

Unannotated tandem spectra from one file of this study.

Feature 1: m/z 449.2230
272.110 / 3 | 300.030 / 18 | 313.070 / 13 | 315.140 / 5 | 328.020 / 96 | 329.050 / 11 | 342.050 / 15 | 343.050 / 100 | 357.130 / 10 | 434.050 / 40
